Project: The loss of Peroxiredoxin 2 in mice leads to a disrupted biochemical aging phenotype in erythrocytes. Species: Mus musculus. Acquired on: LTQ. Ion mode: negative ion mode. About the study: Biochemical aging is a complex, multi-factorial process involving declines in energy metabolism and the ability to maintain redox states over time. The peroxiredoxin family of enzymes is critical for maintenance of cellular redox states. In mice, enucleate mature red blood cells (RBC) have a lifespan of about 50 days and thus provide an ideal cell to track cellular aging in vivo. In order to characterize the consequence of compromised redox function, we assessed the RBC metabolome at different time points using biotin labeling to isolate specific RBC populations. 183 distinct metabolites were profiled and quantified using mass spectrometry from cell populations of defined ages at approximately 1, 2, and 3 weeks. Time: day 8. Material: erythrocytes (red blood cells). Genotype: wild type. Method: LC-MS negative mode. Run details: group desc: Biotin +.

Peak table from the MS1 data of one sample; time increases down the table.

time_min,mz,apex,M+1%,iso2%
4.95,195.3,2.1e3,-,-
4.95,570.3,1.8e3,-,-
4.95,670.3,1.4e3,-,-
4.95,492.8,1.4e3,-,-
4.95,438.1,1.4e3,-,-
4.95,667.3,1.3e3,-,-
4.95,522.6,1.2e3,-,-
4.95,388.3,1.1e3,-,-
4.95,421.1,1.1e3,-,-
4.96,605.9,1.8e3,-,-
4.96,264.0,1.7e3,-,-
4.96,470.4,1.6e3,-,-
4.96,396.6,1.5e3,-,-
4.96,373.8,1.4e3,-,-
4.96,110.3,1.4e3,-,-
4.96,520.3,1.4e3,-,-
4.96,613.7,1.3e3,-,-
4.96,630.1,1.2e3,-,-
4.97,311.1,8.6e3,-,-
4.97,312.4,5.0e3,-,-
4.97,360.2,2.6e3,-,-
4.97,393.3,2.2e3,-,-
4.97,303.3,1.9e3,-,-
4.97,415.0,1.7e3,-,-
4.97,447.0,1.7e3,-,-
4.97,367.8,1.4e3,-,-
4.97,395.7,1.4e3,-,-
4.97,483.1,1.3e3,-,-
4.97,920.2,1.2e3,-,-
4.98,142.3,2.4e3,-,-
4.98,437.6,1.7e3,-,-
4.98,596.2,1.4e3,-,-
4.98,478.4,1.3e3,-,-
4.98,343.5,1.1e3,-,-
4.98,456.3,4.6e3,-,-
4.98,390.9,1.8e3,-,-
4.98,202.1,1.5e3,-,-
4.98,387.8,1.2e3,-,-
4.98,436.7,1.2e3,-,-
4.98,458.1,1.0e3,-,-
